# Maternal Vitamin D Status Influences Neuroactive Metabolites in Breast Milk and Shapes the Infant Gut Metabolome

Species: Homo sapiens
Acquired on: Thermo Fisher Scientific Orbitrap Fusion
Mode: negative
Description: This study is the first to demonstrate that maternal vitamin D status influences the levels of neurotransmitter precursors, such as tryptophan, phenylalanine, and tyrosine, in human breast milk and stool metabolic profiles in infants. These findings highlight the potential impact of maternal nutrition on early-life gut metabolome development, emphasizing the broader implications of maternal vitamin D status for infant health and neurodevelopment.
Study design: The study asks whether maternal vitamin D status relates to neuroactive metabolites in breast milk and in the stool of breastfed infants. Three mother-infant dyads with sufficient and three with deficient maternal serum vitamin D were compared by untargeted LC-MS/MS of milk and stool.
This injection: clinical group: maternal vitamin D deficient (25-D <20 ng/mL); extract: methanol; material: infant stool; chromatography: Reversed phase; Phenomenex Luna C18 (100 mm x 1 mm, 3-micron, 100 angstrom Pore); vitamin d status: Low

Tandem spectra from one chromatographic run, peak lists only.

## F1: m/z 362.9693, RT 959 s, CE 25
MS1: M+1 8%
202.079 / 100
318.980 / 46
168.989 / 42
118.992 / 12
202.101 / 11
202.107 / 4
202.114 / 4
202.888 / 3
319.983 / 3

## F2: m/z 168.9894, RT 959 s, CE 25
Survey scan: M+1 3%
168.989 / 100
120.085 / 4
158.492 / 3
85.275 / 3
71.033 / 3
93.242 / 3
54.140 / 3
73.401 / 3
85.189 / 3
57.820 / 3
111.412 / 3
55.294 / 3
73.185 / 3

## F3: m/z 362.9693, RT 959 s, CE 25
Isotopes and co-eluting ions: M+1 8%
202.079 / 100
168.989 / 25
318.980 / 25
202.101 / 10
118.992 / 9
202.043 / 6
202.108 / 5
202.889 / 3
202.032 / 2
319.983 / 2

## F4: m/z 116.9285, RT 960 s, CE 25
116.928 / 100
99.925 / 50
73.029 / 19
99.008 / 2

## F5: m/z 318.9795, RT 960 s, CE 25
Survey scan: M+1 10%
202.079 / 100
168.989 / 74
318.980 / 50
118.992 / 27
202.101 / 11
202.108 / 5
169.993 / 4
146.939 / 4
190.929 / 2
202.889 / 2
102.949 / 2
186.934 / 2
202.120 / 2

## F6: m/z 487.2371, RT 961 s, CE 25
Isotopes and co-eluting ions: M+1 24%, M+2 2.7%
202.079 / 100
487.237 / 86
202.101 / 10
202.050 / 8
202.115 / 3
96.960 / 2

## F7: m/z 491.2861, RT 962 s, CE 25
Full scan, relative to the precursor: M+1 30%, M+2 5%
202.079 / 100
329.233 / 14
202.101 / 10
202.050 / 8
101.024 / 5
202.107 / 4
330.237 / 2
202.114 / 2

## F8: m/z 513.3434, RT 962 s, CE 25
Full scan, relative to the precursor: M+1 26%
202.079 / 100
202.101 / 9
129.055 / 6
202.107 / 4
513.344 / 4
202.114 / 3

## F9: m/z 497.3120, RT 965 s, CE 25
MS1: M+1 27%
202.079 / 100
202.101 / 9
202.050 / 7
112.985 / 4
202.108 / 4
202.887 / 3
202.113 / 3
497.313 / 2

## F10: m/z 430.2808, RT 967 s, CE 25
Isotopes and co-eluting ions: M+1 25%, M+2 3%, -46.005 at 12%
202.079 / 100
241.181 / 99
202.101 / 12
242.184 / 12
141.128 / 8
202.107 / 4
202.114 / 4

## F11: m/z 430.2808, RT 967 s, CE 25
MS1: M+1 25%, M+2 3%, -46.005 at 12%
202.079 / 100
241.181 / 46
202.096 / 14
242.184 / 13
202.100 / 9
202.108 / 7
141.128 / 6
202.044 / 5
202.888 / 5
202.120 / 2

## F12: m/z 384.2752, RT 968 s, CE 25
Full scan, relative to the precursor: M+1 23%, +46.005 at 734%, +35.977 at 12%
202.079 / 100
202.101 / 10
202.044 / 5
202.107 / 4
116.071 / 4
202.889 / 3
202.120 / 2

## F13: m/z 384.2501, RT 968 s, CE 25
202.079 / 100
202.101 / 10
202.050 / 6
202.044 / 6
202.108 / 5
384.251 / 4
202.887 / 3
116.071 / 3
241.181 / 2
202.120 / 2

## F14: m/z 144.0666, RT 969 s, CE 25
144.066 / 100
118.131 / 21

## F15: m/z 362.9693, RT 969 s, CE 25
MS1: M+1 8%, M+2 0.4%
202.079 / 100
168.989 / 41
318.980 / 33
118.992 / 12
202.101 / 11
202.107 / 7

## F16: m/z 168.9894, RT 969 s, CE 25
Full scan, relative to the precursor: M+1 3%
168.989 / 100
86.494 / 3
154.868 / 3
166.134 / 3
152.780 / 3
65.767 / 3
103.569 / 3
68.652 / 3
60.386 / 3
98.693 / 3

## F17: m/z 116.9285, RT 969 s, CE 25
116.928 / 100
99.925 / 51
73.029 / 19
99.008 / 2
71.050 / 2

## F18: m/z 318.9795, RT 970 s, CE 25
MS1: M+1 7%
168.989 / 100
202.079 / 82
318.980 / 67
118.992 / 40
202.101 / 9
202.114 / 4
202.107 / 4

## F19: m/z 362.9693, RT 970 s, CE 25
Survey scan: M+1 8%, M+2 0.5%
202.079 / 100
168.989 / 29
318.980 / 28
118.992 / 9
202.101 / 8
202.050 / 7
202.107 / 4
202.114 / 3
319.983 / 3

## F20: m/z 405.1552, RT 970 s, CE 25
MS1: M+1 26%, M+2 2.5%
202.079 / 100
405.156 / 13
202.101 / 10
202.050 / 8
329.140 / 5
357.135 / 5
202.107 / 4
202.114 / 3

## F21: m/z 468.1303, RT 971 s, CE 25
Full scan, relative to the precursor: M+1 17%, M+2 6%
202.079 / 100
421.260 / 27
422.264 / 16
202.101 / 10
202.050 / 8
394.131 / 7
376.119 / 6
96.960 / 5
440.137 / 4
202.108 / 4
422.126 / 4
202.039 / 4
202.113 / 3
202.888 / 3
378.135 / 3
412.140 / 3
202.043 / 2

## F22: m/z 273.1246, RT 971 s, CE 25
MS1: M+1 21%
202.079 / 100
202.101 / 11
202.050 / 8
202.888 / 5
273.125 / 5
203.082 / 3

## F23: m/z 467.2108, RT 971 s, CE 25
202.079 / 100
421.260 / 46
467.211 / 16
394.130 / 11
202.101 / 10
440.136 / 8
202.107 / 5
96.960 / 4
422.263 / 4
202.114 / 3
376.120 / 3
378.136 / 2
412.141 / 2

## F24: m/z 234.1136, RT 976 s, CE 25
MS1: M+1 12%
202.079 / 100
164.072 / 22
234.114 / 17
202.101 / 10
147.045 / 8
202.050 / 6
91.055 / 5
202.107 / 4
143.935 / 4
202.044 / 4
202.887 / 4
86.061 / 3
98.061 / 3
202.120 / 3

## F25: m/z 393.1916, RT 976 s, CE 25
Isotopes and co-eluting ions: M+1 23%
202.079 / 100
202.101 / 10
202.050 / 7
393.192 / 6
263.166 / 3
202.114 / 2
202.120 / 2

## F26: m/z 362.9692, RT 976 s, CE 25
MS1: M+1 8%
202.079 / 100
168.989 / 40
318.980 / 34
118.992 / 13
202.101 / 12
202.107 / 6
202.888 / 4
319.984 / 3
202.043 / 3

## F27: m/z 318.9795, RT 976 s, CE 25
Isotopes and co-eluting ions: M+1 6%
168.989 / 100
202.079 / 87
318.980 / 73
118.992 / 38
202.101 / 10
202.107 / 5

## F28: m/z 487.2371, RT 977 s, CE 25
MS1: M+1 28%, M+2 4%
487.238 / 100
202.079 / 27
96.960 / 3
202.101 / 3
202.108 / 2
202.043 / 1
202.887 / 1

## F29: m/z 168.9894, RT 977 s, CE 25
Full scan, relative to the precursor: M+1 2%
168.989 / 100
97.843 / 3
166.749 / 3
70.259 / 3
60.765 / 3
73.939 / 3
84.662 / 3
165.521 / 3
52.148 / 3
93.068 / 2
86.686 / 2

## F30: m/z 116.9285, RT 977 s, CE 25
116.928 / 100
99.925 / 51
73.029 / 20
99.009 / 2
71.050 / 1
105.976 / 1

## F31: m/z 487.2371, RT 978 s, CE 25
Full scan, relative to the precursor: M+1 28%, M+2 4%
202.079 / 100
96.960 / 16
202.101 / 9
202.050 / 9
202.114 / 3
202.890 / 2

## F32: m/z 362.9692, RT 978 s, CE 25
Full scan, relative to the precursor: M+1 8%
202.079 / 100
318.980 / 39
168.989 / 34
118.992 / 10
202.101 / 10
202.107 / 6
202.114 / 4
319.982 / 3

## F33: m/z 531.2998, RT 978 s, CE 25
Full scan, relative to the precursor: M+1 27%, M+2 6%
202.079 / 100
531.301 / 40
96.960 / 10
202.101 / 9
202.050 / 8
450.315 / 3
448.309 / 2

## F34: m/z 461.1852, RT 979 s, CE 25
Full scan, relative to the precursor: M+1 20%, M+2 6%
202.079 / 100
461.186 / 21
202.101 / 9
202.050 / 8
202.114 / 4
202.107 / 4
202.887 / 3

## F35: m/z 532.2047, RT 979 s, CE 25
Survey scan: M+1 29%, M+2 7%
202.079 / 100
532.205 / 27
202.101 / 11
96.960 / 7
202.107 / 5
202.114 / 4
120.012 / 3

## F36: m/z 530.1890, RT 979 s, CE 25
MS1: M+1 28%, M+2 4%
202.079 / 100
530.190 / 29
449.311 / 20
202.101 / 11
96.960 / 10
202.107 / 5
450.314 / 5
448.307 / 5
202.114 / 4
202.888 / 3

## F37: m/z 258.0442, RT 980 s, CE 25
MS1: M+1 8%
202.079 / 100
178.087 / 12
202.101 / 10
258.044 / 9
202.050 / 7
202.108 / 4

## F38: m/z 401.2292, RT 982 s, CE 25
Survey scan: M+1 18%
202.079 / 100
341.209 / 10
202.101 / 10
202.108 / 5
211.170 / 2
342.211 / 2

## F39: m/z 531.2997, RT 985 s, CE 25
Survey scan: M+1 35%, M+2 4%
202.079 / 100
531.301 / 39
202.101 / 9
202.050 / 7
202.044 / 6
96.960 / 5
202.107 / 5
450.314 / 3
202.887 / 3
202.037 / 3
448.307 / 2
120.012 / 2
202.120 / 2

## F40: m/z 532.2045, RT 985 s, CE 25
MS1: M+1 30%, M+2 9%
202.079 / 100
532.205 / 18
202.101 / 10
202.050 / 8
96.960 / 4
202.107 / 4
202.114 / 3
202.887 / 3
202.038 / 3
120.012 / 2

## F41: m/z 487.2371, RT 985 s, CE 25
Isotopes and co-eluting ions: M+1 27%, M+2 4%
202.079 / 100
202.101 / 9
202.050 / 8
96.960 / 5
202.108 / 3

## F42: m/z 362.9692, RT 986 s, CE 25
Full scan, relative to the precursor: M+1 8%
202.079 / 100
318.980 / 38
168.989 / 35
202.101 / 11
118.992 / 9
202.108 / 4
202.114 / 4
319.983 / 4
202.888 / 4
169.993 / 2

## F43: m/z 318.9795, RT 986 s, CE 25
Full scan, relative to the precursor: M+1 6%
168.989 / 100
202.079 / 78
318.980 / 74
118.992 / 43
202.101 / 8
202.114 / 3

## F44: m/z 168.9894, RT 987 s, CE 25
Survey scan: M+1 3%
168.989 / 100
92.943 / 3
67.092 / 3
87.012 / 3

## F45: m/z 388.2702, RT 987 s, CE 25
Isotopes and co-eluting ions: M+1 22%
202.079 / 100
199.170 / 12
202.101 / 10
202.108 / 5
202.888 / 3
202.120 / 2

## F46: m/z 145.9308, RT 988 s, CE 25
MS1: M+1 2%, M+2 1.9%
101.060 / 100
100.933 / 60
125.886 / 39
83.050 / 37
61.939 / 34
60.927 / 34

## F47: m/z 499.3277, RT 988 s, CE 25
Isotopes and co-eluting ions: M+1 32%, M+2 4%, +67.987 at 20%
202.079 / 100
202.101 / 11
202.107 / 5
202.114 / 3
202.889 / 3

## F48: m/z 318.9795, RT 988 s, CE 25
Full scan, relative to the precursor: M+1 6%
202.079 / 100
168.989 / 82
318.980 / 64
118.992 / 35
202.101 / 11
202.107 / 6
169.993 / 4
202.114 / 4
202.888 / 4

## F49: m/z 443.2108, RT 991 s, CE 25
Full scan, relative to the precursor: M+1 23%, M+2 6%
202.079 / 100
202.101 / 9
202.050 / 7
202.044 / 4
202.889 / 3
128.035 / 3
202.114 / 2

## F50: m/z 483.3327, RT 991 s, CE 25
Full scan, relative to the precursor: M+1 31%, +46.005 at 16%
202.079 / 100
202.101 / 9
202.050 / 5
202.107 / 5
202.044 / 4
483.333 / 2

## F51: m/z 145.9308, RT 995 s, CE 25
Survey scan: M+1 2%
83.050 / 100
101.061 / 65
100.933 / 40

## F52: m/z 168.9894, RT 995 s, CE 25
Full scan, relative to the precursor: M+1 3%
168.989 / 100
92.352 / 3
75.305 / 3
95.549 / 2
114.492 / 2
87.671 / 2
60.542 / 2
161.500 / 2
157.407 / 2
51.148 / 2

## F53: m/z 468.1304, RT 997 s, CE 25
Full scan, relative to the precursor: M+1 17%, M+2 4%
202.079 / 100
421.260 / 13
394.131 / 13
202.101 / 10
376.120 / 9
440.137 / 8
202.050 / 7
422.263 / 6
422.126 / 5
202.107 / 4
378.135 / 4
202.044 / 4
423.275 / 3
291.019 / 3
202.032 / 2
96.960 / 2

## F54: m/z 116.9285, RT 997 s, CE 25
116.928 / 100
99.925 / 53
73.029 / 19
99.008 / 2
71.050 / 1

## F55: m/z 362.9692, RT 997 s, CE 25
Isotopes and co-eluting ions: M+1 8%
202.079 / 100
168.989 / 33
318.980 / 25
202.101 / 11
118.992 / 11
202.107 / 5
202.114 / 3
202.887 / 2
319.982 / 2

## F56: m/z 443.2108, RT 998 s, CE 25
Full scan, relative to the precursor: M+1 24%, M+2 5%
202.079 / 100
443.211 / 34
202.101 / 12
128.035 / 8
202.108 / 7
202.887 / 4
202.120 / 2
201.071 / 2

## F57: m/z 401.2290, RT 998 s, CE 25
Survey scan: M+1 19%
202.079 / 100
341.208 / 16
202.101 / 11
202.050 / 7
202.044 / 5
202.107 / 4
342.212 / 3
331.108 / 3
224.129 / 2

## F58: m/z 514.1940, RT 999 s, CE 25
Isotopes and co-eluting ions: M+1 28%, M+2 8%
202.079 / 100
514.195 / 72
96.960 / 16
202.101 / 11
202.108 / 6
467.339 / 3
202.888 / 2

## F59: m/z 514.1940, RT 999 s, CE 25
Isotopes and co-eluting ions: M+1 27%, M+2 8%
202.079 / 100
514.196 / 19
96.960 / 17
202.101 / 10
202.107 / 5
202.886 / 2

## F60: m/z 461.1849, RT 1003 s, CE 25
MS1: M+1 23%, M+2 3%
202.079 / 100
461.185 / 75
202.101 / 9
202.050 / 7
202.107 / 4
202.888 / 2
201.071 / 2
96.960 / 2

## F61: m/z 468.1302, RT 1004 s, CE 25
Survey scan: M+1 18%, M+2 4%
202.079 / 100
394.130 / 12
440.136 / 12
421.260 / 12
202.101 / 9
202.050 / 6
202.044 / 5
202.107 / 5
376.119 / 4
422.264 / 4
378.135 / 3
202.888 / 3
395.133 / 3
412.142 / 3
441.138 / 2
202.120 / 2

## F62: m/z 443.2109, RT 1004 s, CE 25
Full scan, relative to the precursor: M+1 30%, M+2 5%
202.079 / 100
443.211 / 35
128.035 / 15
202.101 / 10
202.108 / 6
96.960 / 2

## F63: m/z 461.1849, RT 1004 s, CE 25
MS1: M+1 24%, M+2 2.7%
202.079 / 100
461.186 / 27
202.101 / 10
202.050 / 7
202.044 / 5
202.107 / 5
202.120 / 3
168.989 / 2

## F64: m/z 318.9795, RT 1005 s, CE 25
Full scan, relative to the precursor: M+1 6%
168.989 / 100
318.980 / 87
202.079 / 81
118.992 / 41
202.096 / 11
202.101 / 10
202.107 / 3
202.114 / 3

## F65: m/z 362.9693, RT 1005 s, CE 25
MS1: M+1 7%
202.079 / 100
168.989 / 35
318.980 / 33
118.992 / 11
202.101 / 10
202.108 / 6
202.039 / 4
319.983 / 3
202.113 / 3

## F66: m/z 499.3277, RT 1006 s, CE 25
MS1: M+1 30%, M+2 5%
202.079 / 100
499.329 / 23
202.101 / 10
202.050 / 7
202.108 / 5
202.043 / 4
315.136 / 3
453.324 / 3
454.328 / 3
202.032 / 2

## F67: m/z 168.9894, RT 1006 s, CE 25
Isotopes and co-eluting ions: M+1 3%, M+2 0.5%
168.989 / 100
132.835 / 3
93.996 / 3
125.041 / 3

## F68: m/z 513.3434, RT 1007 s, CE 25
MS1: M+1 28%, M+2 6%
202.079 / 100
202.101 / 11
202.050 / 8
202.108 / 3
202.114 / 3
96.960 / 3
202.887 / 2

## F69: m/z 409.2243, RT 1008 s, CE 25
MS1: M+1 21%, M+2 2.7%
202.079 / 100
333.207 / 14
202.101 / 9
202.050 / 8
202.107 / 5
409.223 / 4
202.044 / 3
202.886 / 2

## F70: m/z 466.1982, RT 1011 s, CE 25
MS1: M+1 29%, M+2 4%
202.079 / 100
466.198 / 52
422.208 / 44
378.218 / 18
255.150 / 17
350.187 / 15
423.211 / 9
202.101 / 8
421.259 / 7
202.050 / 6
254.142 / 6
362.188 / 6
202.043 / 6
202.108 / 5
379.221 / 3
377.210 / 3
253.135 / 3
351.190 / 3

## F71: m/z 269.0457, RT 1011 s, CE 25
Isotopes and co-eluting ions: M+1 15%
202.079 / 100
269.046 / 87
202.101 / 12
202.107 / 6
202.043 / 4
202.888 / 2

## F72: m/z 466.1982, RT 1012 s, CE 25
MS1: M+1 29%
202.079 / 100
421.260 / 31
422.209 / 16
423.212 / 12
466.199 / 12
394.130 / 11
255.150 / 11
202.101 / 10
440.136 / 8
378.218 / 7
350.187 / 7
202.108 / 6
379.221 / 4
376.119 / 3
378.134 / 3
254.142 / 3
256.154 / 3
412.141 / 2

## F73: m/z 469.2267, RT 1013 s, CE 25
423.275 / 100
202.079 / 42
424.279 / 11
469.227 / 10
202.101 / 5
394.130 / 3
422.264 / 2

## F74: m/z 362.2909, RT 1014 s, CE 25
202.079 / 100
318.980 / 83
168.989 / 72
118.992 / 23
202.101 / 12
202.107 / 5
202.012 / 2
202.114 / 2
319.002 / 2
